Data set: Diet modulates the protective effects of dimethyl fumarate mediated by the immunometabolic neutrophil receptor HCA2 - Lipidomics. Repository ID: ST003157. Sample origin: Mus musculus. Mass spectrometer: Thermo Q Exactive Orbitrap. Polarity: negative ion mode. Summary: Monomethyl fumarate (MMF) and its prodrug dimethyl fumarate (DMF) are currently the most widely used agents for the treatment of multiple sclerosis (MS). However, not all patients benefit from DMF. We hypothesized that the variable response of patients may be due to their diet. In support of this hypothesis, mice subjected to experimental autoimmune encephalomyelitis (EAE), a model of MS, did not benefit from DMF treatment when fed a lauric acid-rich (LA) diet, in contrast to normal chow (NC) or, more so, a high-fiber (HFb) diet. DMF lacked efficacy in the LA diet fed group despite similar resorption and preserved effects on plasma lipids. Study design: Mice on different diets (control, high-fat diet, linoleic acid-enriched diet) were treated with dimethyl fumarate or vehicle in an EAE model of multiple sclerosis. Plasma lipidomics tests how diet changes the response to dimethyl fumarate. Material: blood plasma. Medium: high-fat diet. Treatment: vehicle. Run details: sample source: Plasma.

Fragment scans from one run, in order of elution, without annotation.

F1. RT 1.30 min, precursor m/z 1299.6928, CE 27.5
abundant [above 25% of base peak]: m/z 91.9753 92.9289
less abundant [5-25%]: m/z 346.0829 779.2151 952.2866 1081.2709

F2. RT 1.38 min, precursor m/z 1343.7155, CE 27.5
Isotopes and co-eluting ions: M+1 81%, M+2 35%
abundant [above 25% of base peak]: m/z 142.9450 258.0898 574.9810 1087.7192

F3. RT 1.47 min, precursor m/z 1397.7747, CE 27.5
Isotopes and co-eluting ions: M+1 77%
abundant [above 25% of base peak]: m/z 175.8074 200.8153 244.9640 901.2065

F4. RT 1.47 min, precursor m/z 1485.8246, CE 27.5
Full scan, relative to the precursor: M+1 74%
abundant [above 25% of base peak]: m/z 241.2174 253.8297 419.1442 749.3687 996.3846

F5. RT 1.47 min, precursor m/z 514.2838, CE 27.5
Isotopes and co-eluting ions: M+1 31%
abundant [above 25% of base peak]: m/z 514.2845
less abundant [5-25%]: m/z 57.1451
low abundance [below 5%]: m/z 91.9773

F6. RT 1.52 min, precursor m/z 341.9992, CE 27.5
abundant [above 25% of base peak]: m/z 101.9260 124.0093 254.0207 297.9796 298.0081 342.0007
less abundant [5-25%]: m/z 91.9744 156.9679 225.9888 325.0299 333.8095

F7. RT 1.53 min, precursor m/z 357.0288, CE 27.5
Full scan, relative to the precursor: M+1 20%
abundant [above 25% of base peak]: m/z 357.0295
less abundant [5-25%]: m/z 245.0515 285.0438
low abundance [below 5%]: m/z 91.9737 91.9787 108.0080 200.1579 248.0129 266.9967 289.0438 290.1224 303.0525 329.0347

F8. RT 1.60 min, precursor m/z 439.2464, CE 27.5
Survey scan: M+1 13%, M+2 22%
abundant [above 25% of base peak]: m/z 65.0837 91.9770 145.1454 270.9809 344.7772

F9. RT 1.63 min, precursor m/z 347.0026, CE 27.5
abundant [above 25% of base peak]: m/z 257.0084 328.9936 347.0024
less abundant [5-25%]: m/z 75.9369 78.9594 90.9346 91.9771

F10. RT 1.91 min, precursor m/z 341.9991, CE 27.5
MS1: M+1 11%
abundant [above 25% of base peak]: m/z 254.0207 298.0101 342.0020
less abundant [5-25%]: m/z 76.9006 87.0238 91.9761 100.9441 102.9338 133.1412 160.1861 171.8862 225.9904 269.1128

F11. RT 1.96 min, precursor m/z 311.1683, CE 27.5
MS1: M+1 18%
abundant [above 25% of base peak]: m/z 311.1690
less abundant [5-25%]: m/z 293.2130
low abundance [below 5%]: m/z 62.9160 91.9741 139.1141 171.1042 214.0027 291.0334

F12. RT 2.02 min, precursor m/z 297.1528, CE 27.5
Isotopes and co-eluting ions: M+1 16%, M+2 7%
abundant [above 25% of base peak]: m/z 297.1532
low abundance [below 5%]: m/z 183.0129 235.2066 242.9807

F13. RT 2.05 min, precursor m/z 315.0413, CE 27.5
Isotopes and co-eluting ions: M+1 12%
abundant [above 25% of base peak]: m/z 315.0416
less abundant [5-25%]: m/z 271.0518
low abundance [below 5%]: m/z 62.0262 91.9738 116.9591 122.8701 123.9847 195.0938 199.0314 229.0409 285.2225 289.0341 289.0600

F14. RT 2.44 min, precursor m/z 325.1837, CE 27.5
abundant [above 25% of base peak]: m/z 325.1844
low abundance [below 5%]: m/z 53.0362 91.9746 99.0463 224.1308 321.7961

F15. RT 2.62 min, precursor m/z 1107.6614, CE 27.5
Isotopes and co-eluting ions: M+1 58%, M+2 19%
abundant [above 25% of base peak]: m/z 279.2332 303.2332 504.3100 528.3098
less abundant [5-25%]: m/z 224.0696 242.0803 259.2429
low abundance [below 5%]: m/z 78.9596 91.9724 91.9786 122.8998 152.9970 168.0441 224.0900 257.2267 278.8899 498.0491 528.3920 568.8137 1012.5584

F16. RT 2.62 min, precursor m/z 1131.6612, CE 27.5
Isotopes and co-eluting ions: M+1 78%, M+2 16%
abundant [above 25% of base peak]: m/z 303.2331 528.3099
less abundant [5-25%]: m/z 224.0699 259.2433
low abundance [below 5%]: m/z 78.9593 113.0237 242.0807 279.2329 327.2339 342.0374 528.4286 552.3128 600.4618 753.0516 945.1644 959.7792

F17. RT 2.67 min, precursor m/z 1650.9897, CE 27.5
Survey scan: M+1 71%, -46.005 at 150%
abundant [above 25% of base peak]: m/z 279.2328 303.2325 504.3114 528.3096 1570.9388
less abundant [5-25%]: m/z 118.4022 158.6916 316.1354 370.6232 374.6605 506.4045 751.5820 1236.2908

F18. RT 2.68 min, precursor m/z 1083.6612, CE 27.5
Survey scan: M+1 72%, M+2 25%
abundant [above 25% of base peak]: m/z 279.2331 504.3101
less abundant [5-25%]: m/z 224.0702
low abundance [below 5%]: m/z 91.9732 242.0804

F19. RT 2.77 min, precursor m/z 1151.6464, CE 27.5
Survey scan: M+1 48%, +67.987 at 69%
abundant [above 25% of base peak]: m/z 91.9749 112.9873
less abundant [5-25%]: m/z 279.2345 303.8715 504.3097 712.3020 742.8378

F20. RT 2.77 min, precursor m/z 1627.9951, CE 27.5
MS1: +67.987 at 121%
abundant [above 25% of base peak]: m/z 143.7121 165.4137 168.1555 169.1863 171.1781 262.7502 313.7320 325.9453 330.5021 557.9178 739.2841 858.4493 904.5118 1342.4794 1603.0267

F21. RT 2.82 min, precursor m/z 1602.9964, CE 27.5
abundant [above 25% of base peak]: m/z 117.5976 131.4197 182.9544 184.4036 542.6410 580.4651 700.4302 1398.3840

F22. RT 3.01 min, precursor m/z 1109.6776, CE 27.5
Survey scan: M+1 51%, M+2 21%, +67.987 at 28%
abundant [above 25% of base peak]: m/z 255.2327 329.2488 480.3110 554.3260
less abundant [5-25%]: m/z 91.9769 105.9304 129.9121 135.1605 137.9488 403.1514 612.5746

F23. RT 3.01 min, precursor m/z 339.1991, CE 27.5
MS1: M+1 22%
abundant [above 25% of base peak]: m/z 339.2000
low abundance [below 5%]: m/z 91.9768 182.7939 183.0125

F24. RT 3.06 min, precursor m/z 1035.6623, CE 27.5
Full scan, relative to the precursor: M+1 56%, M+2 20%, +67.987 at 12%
abundant [above 25% of base peak]: m/z 255.2334 480.3098
less abundant [5-25%]: m/z 224.0699
low abundance [below 5%]: m/z 91.9727 242.0801

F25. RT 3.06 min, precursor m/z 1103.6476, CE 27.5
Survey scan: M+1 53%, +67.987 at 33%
abundant [above 25% of base peak]: m/z 112.9872
less abundant [5-25%]: m/z 91.9758 255.2330 480.3088
low abundance [below 5%]: m/z 78.9020 120.0460 235.1588 237.1513 255.2094 255.2567 255.7357 272.2493 492.5091 579.0379 826.2676

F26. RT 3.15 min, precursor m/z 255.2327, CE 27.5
abundant [above 25% of base peak]: m/z 255.2335
low abundance [below 5%]: m/z 91.9747

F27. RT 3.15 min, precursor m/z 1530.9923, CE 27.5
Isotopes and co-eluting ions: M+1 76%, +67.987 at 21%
abundant [above 25% of base peak]: m/z 255.2334 480.3101
less abundant [5-25%]: m/z 224.0702
low abundance [below 5%]: m/z 242.0809 540.3317

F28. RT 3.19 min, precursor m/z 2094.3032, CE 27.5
abundant [above 25% of base peak]: m/z 255.2341 480.3102
less abundant [5-25%]: m/z 145.7113 146.6108 169.0979 206.7939 317.0321 447.6632 871.2095 970.8401

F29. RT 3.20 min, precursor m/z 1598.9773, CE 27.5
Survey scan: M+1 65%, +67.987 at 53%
abundant [above 25% of base peak]: m/z 112.9870 255.2335 480.3111
less abundant [5-25%]: m/z 148.9869 183.8830 207.8869 350.6433 411.6588 740.7034 767.5154

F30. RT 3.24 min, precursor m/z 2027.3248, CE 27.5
abundant [above 25% of base peak]: m/z 255.2335 425.1438 480.3079 541.4818 811.1194 1053.1790 1505.6807
less abundant [5-25%]: m/z 162.2972 173.3502 333.4359
